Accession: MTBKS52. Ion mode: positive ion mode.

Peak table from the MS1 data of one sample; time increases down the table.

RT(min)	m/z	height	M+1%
0.09	186.958	4.1e1	-
0.11	145.930	2.5e1	-
0.11	142.964	1.5e1	-
0.14	117.935	3.1e1	-
0.14	114.968	1.8e1	-
0.20	142.962	1.5e1	-
0.23	139.963	1.9e1	-
0.26	143.958	2.6e1	-
0.32	128.951	5.1e1	-
0.33	241.882	1.4e1	-
0.34	112.960	1.3e1	-
0.36	145.931	3.2e1	-
0.39	186.956	3.4e1	-
0.42	118.943	1.8e1	-
0.43	114.077	1.5e1	-
0.43	241.885	1.3e1	-
0.44	258.886	1.4e1	-
0.46	145.936	3.4e1	-
0.46	159.968	1.4e1	-
0.47	113.964	4.9e1	-
0.49	135.947	2.1e1	-
0.52	112.959	1.2e1	-
0.52	130.968	5.2e1	8
0.52	128.954	4.9e1	-
0.52	118.947	2.0e1	-
0.55	241.880	1.3e1	-
0.57	130.965	5.0e1	-
0.59	107.955	1.4e1	-
0.63	128.951	4.3e1	-
0.64	186.958	3.1e1	-
0.64	117.937	3.1e1	-
0.64	145.937	3.0e1	-
0.68	112.112	1.8e1	-
0.68	129.138	1.9e1	-
0.68	143.968	1.5e1	-
0.70	327.896	4.5e1	-
0.70	482.854	4.1e1	-
0.70	233.925	3.3e1	-
0.71	215.914	7.1e1	-
0.71	410.925	6.1e1	-
0.71	245.867	4.6e1	-
0.71	526.903	4.5e1	-
0.71	442.880	4.4e1	-
0.71	100.026	4.1e1	-
0.71	110.265	3.8e1	-
0.71	496.905	3.5e1	-
0.71	675.806	3.3e1	-
0.71	450.896	3.0e1	-
0.71	149.951	2.9e1	-
0.71	732.762	2.4e1	-
0.71	110.310	1.7e1	-
0.71	727.853	1.6e1	-
0.71	387.869	1.6e1	-
0.71	589.800	1.4e1	-
0.71	153.951	1.4e1	-
0.72	445.825	7.0e1	-
0.72	557.850	5.0e1	-
0.72	446.822	4.8e1	-
0.72	556.853	4.2e1	-
0.72	483.847	3.5e1	-
0.72	272.943	3.2e1	-
0.72	116.987	3.2e1	-
0.72	185.961	3.1e1	-
0.72	123.042	2.9e1	-
0.72	152.038	2.7e1	-
0.72	302.903	2.3e1	-
0.73	256.938	6.7e1	-
0.73	117.946	5.3e1	-
0.73	441.880	5.2e1	-
0.73	105.004	3.8e1	-
0.73	130.026	3.1e1	-
0.73	869.811	1.9e1	-
0.73	118.947	1.9e1	-
0.74	132.999	4.3e1	-
0.74	145.940	3.0e1	-
0.74	611.892	2.5e1	-
0.78	276.872	6.7e1	-
0.78	207.890	5.9e1	-
0.78	376.806	5.5e1	-
0.85	131.056	5.2e1	-
0.85	397.862	3.7e1	-
0.85	116.036	3.4e1	-
0.85	298.995	3.2e1	-
0.85	176.894	4.2e1	-
0.86	176.101	4.4e1	-
0.87	215.017	7.2e1	-
0.87	203.055	3.5e1	-
0.87	252.975	3.0e1	-
0.91	264.022	7.1e1	-
0.93	885.250	6.9e1	-
0.93	133.060	3.5e1	-
0.93	1227.359	3.3e1	-
0.93	1369.438	2.4e1	-
0.94	1027.354	5.5e1	-
0.94	115.041	4.9e1	-
0.94	1049.305	4.7e1	-
0.94	253.074	3.7e1	-
0.95	204.086	4.9e1	-
0.95	441.105	4.8e1	-
0.96	1578.482	7.1e1	97
0.96	541.137	6.2e1	-
0.96	696.216	5.5e1	-
0.96	558.080	4.3e1	-
0.96	712.704	3.6e1	-
0.96	477.157	3.1e1	-
0.96	726.206	2.2e1	-
0.96	1410.425	2.2e1	-
0.96	709.212	1.9e1	-
0.96	219.102	6.8e1	-
0.96	448.168	5.9e1	-
0.96	558.086	3.8e1	-
0.96	740.167	3.3e1	-
0.96	414.049	3.2e1	-
0.96	673.177	2.9e1	-
0.96	525.659	2.7e1	-
0.97	322.085	3.4e1	-
0.97	106.051	3.3e1	-
0.97	475.176	2.2e1	-
0.98	776.111	6.1e1	-
0.98	837.136	5.3e1	-
0.98	247.042	5.2e1	-
0.98	1481.382	2.8e1	-
0.98	741.161	2.0e1	-
0.98	1163.268	1.6e1	-
0.98	370.079	1.5e1	-
0.98	1560.279	1.4e1	-
0.99	1201.234	6.9e1	-
0.99	1203.215	2.9e1	-
0.99	397.040	2.5e1	-
0.99	801.121	1.9e1	-
1.00	1239.185	6.2e1	-
1.00	265.020	4.6e1	-
1.00	861.121	4.2e1	-
1.00	805.175	3.8e1	-
1.00	806.189	1.9e1	-
1.01	553.050	3.6e1	-
1.01	519.001	3.1e1	-
1.01	354.103	2.4e1	67
1.01	517.998	1.8e1	-
1.01	1216.193	3.0e1	-
1.01	509.025	2.9e1	-
1.01	175.116	2.2e1	-
1.01	995.047	1.6e1	-
1.02	837.123	5.7e1	-
1.02	836.132	4.2e1	-
1.03	275.993	5.9e1	-
1.03	874.080	4.0e1	-
1.03	775.133	3.1e1	-
1.03	843.135	2.0e1	-
1.03	307.083	1.8e1	-
1.03	533.056	1.8e1	-
1.03	774.117	1.6e1	-
1.04	258.116	1.2e1	-
1.05	740.162	2.3e1	-
1.05	157.008	1.9e1	-
1.05	382.621	1.4e1	-
1.07	219.026	1.8e1	-
1.07	102.051	1.6e1	-
1.07	643.141	1.4e1	-
1.08	531.059	2.3e1	-
1.09	174.891	1.7e1	-
1.10	143.036	1.5e1	-
1.11	279.043	1.5e1	-
1.12	205.949	2.1e1	-
1.12	321.968	1.9e1	-
1.12	210.935	1.6e1	-
1.14	141.956	2.1e1	-
1.14	738.147	2.1e1	-
1.14	280.949	1.9e1	-
1.15	530.062	1.3e1	-
1.16	543.131	4.3e1	-
1.16	397.037	2.8e1	-
1.16	325.106	1.8e1	-
1.16	739.148	1.6e1	-
1.18	139.041	2.9e1	-
1.18	169.014	4.1e1	-
1.20	158.962	1.8e1	-
1.20	490.199	1.3e1	-
1.21	189.035	1.8e1	-
1.21	115.037	1.8e1	-
1.22	276.121	4.2e1	-
1.22	487.043	1.4e1	-
1.23	576.088	1.3e1	-
1.24	739.166	1.5e1	-
1.25	145.051	2.2e1	-
1.25	143.036	1.8e1	-
1.25	102.055	1.2e1	-
1.26	163.094	1.4e1	-
1.27	128.948	2.2e1	-
1.27	130.968	2.0e1	-
1.28	174.074	2.4e1	-
1.29	127.039	4.4e1	-
1.29	461.202	1.7e1	-
1.29	128.074	1.5e1	-
1.29	306.001	2.3e1	-
1.29	738.156	2.1e1	-
1.30	383.075	6.5e1	-
1.31	460.204	6.5e1	-
1.31	157.013	2.3e1	-
1.31	101.022	1.5e1	-
1.32	136.061	6.2e1	-
1.32	175.114	1.3e1	-
1.33	189.038	2.4e1	-
1.34	115.038	1.6e1	-
1.35	275.991	4.2e1	-
1.35	141.959	3.3e1	-
1.36	113.964	3.0e1	-
1.38	128.956	2.7e1	-
1.39	128.953	3.1e1	-
1.41	285.962	1.8e1	-
1.42	104.054	5.3e1	-
1.42	118.081	1.2e1	-
1.43	145.012	1.7e1	-
1.45	382.078	4.1e1	-
1.45	365.109	2.8e1	-
1.45	102.055	2.0e1	-
1.46	134.039	1.6e1	-
1.46	601.076	1.3e1	-
1.48	158.961	3.6e1	-
1.48	130.048	2.9e1	-
1.48	227.021	2.6e1	-
1.48	145.045	1.7e1	-
1.49	449.971	4.8e1	-
1.49	125.022	4.2e1	-
1.49	382.084	2.6e1	-
1.49	130.965	1.9e1	-
1.49	202.954	1.2e1	-
1.50	113.023	4.1e1	-
1.50	141.015	2.9e1	-
1.50	230.993	2.8e1	-
1.50	461.978	2.3e1	-
1.51	125.026	4.7e1	-
1.51	143.033	4.1e1	-
1.51	141.023	3.3e1	-
1.51	285.943	1.7e1	-
1.51	145.945	1.2e1	-
1.52	452.991	2.0e1	-
1.52	426.003	1.9e1	-
1.53	147.028	2.0e1	-
1.54	144.063	1.8e1	-
1.54	431.938	1.3e1	-
1.55	438.983	6.6e1	-
1.55	263.960	4.9e1	-
1.55	157.012	3.9e1	-
1.55	544.060	2.6e1	-
1.56	230.988	4.0e1	-
1.56	111.007	3.4e1	-
1.56	588.053	2.2e1	-
1.56	128.951	2.2e1	-
1.56	427.015	1.4e1	-
1.56	126.056	1.3e1	-
1.56	292.971	1.3e1	-
1.56	335.944	4.4e1	-
1.56	201.957	3.2e1	-
1.56	248.028	2.6e1	-
1.57	307.574	1.4e1	-
1.57	454.989	1.2e1	-
1.58	141.956	3.4e1	-
1.58	215.020	1.4e1	-
1.59	229.156	5.2e1	-
1.60	382.081	2.1e1	-
1.60	143.958	2.0e1	-
1.60	289.976	1.2e1	-
1.62	277.038	2.7e1	-
1.63	141.960	6.4e1	-
1.63	307.080	5.2e1	-
1.63	128.949	3.1e1	-
1.63	406.148	1.3e1	-
1.67	113.966	3.1e1	-
1.67	170.083	1.2e1	-
1.68	337.589	2.5e1	-
1.68	143.957	2.1e1	-
1.69	128.953	3.5e1	-
1.69	104.108	1.6e1	-
1.70	307.587	1.4e1	-
1.71	348.068	4.8e1	-
1.71	186.960	2.1e1	-
1.71	211.967	1.7e1	-
1.72	127.040	2.7e1	-
1.77	143.029	1.2e1	-
1.78	124.049	7.1e1	-
1.78	121.065	5.0e1	-
1.78	524.199	2.5e1	-
1.78	645.177	6.1e1	-
1.79	278.571	3.3e1	-
1.79	257.057	1.3e1	-
1.80	385.085	6.7e1	-
1.80	330.064	6.7e1	-
1.80	190.068	4.7e1	-
1.80	290.568	3.6e1	-
1.80	349.048	1.2e1	-
1.81	229.153	6.6e1	-
1.81	148.057	2.8e1	-
1.82	114.056	1.6e1	-
1.82	348.076	1.3e1	-
1.84	145.015	2.3e1	-
1.86	241.158	5.3e1	-
1.87	275.563	5.3e1	-
1.87	361.006	3.9e1	-
1.87	261.978	2.3e1	-
1.88	298.565	5.4e1	-
1.88	119.050	5.1e1	-
1.88	308.576	4.1e1	-
1.88	381.086	2.7e1	-
1.89	241.155	6.2e1	-
1.89	189.955	5.6e1	-
1.89	219.135	3.7e1	-
1.89	269.563	2.5e1	-
1.89	275.018	3.7e1	-
1.89	213.128	1.5e1	-
1.90	279.110	1.7e1	-
1.92	205.037	5.1e1	-
1.93	189.120	1.8e1	-
1.93	381.070	1.5e1	-
1.94	117.938	1.4e1	-
1.94	128.946	2.7e1	-
1.97	121.066	3.6e1	-
1.99	130.050	1.6e1	-
2.00	649.218	2.2e1	-
2.01	141.960	5.2e1	-
2.03	780.327	2.3e1	-
2.04	116.070	3.0e1	-
2.04	258.146	2.4e1	-
2.05	284.098	7.1e1	-
2.05	288.204	2.3e1	-
2.05	474.207	1.9e1	-
2.05	322.087	1.5e1	-
2.06	137.049	3.0e1	-
2.06	186.075	2.8e1	-
2.09	141.958	4.6e1	-
2.09	261.150	2.9e1	-
2.10	113.965	4.8e1	-
2.11	186.956	2.5e1	-
2.11	141.959	5.8e1	-
2.11	143.958	1.5e1	-
2.12	316.150	1.4e1	-
2.13	322.079	1.6e1	-
2.14	132.099	2.9e1	-
2.16	115.963	1.3e1	-
2.17	478.114	3.9e1	23
2.17	111.020	1.5e1	-
2.18	261.142	6.0e1	-
2.18	145.048	1.3e1	-
2.19	481.105	2.3e1	-
2.21	114.970	2.2e1	-
2.22	111.018	1.5e1	-
2.23	150.056	2.1e1	-
2.23	117.937	1.5e1	-
2.25	269.109	2.3e1	-
2.26	306.041	3.8e1	-
2.26	112.964	1.6e1	-
2.27	128.951	5.0e1	-
2.27	151.096	3.3e1	-
2.28	186.953	2.6e1	-
2.28	253.119	1.4e1	-
2.30	145.929	1.8e1	-
2.31	538.126	5.0e1	-
2.31	141.054	2.6e1	-
2.34	114.972	1.6e1	-
2.34	102.091	1.3e1	-
2.36	139.036	1.5e1	-
2.37	115.969	1.3e1	-
2.38	217.153	3.9e1	-
2.40	128.952	5.2e1	-
2.40	145.927	1.5e1	-
2.41	141.960	5.6e1	-
2.41	139.979	1.4e1	-
2.43	305.124	4.9e1	-
2.43	121.084	3.3e1	-
2.46	138.056	2.5e1	-
2.46	111.015	2.2e1	-
2.46	117.936	1.5e1	-
2.47	111.018	2.1e1	-
2.47	443.166	1.5e1	-
2.47	143.955	1.2e1	-
2.48	186.958	3.4e1	-
2.51	307.082	1.3e1	-
2.52	219.963	6.3e1	-
2.52	247.962	5.2e1	-
2.52	189.956	4.9e1	-
2.52	291.968	1.4e1	-
2.54	111.980	1.3e1	-
2.55	452.175	3.9e1	-
2.55	149.058	3.0e1	-
2.55	107.047	1.2e1	-
2.56	338.104	4.9e1	-
2.57	188.039	2.5e1	-
2.58	186.958	3.2e1	-
2.59	344.087	3.6e1	-
2.60	141.961	4.7e1	-
2.60	179.066	4.2e1	-
2.60	112.015	1.5e1	-
2.60	130.967	6.1e1	-
2.61	112.957	1.3e1	-
2.65	155.033	5.2e1	-
2.66	203.141	3.5e1	-
2.66	261.038	3.1e1	-
2.66	195.122	3.0e1	-
2.66	111.983	1.5e1	-
2.67	382.167	2.2e1	-
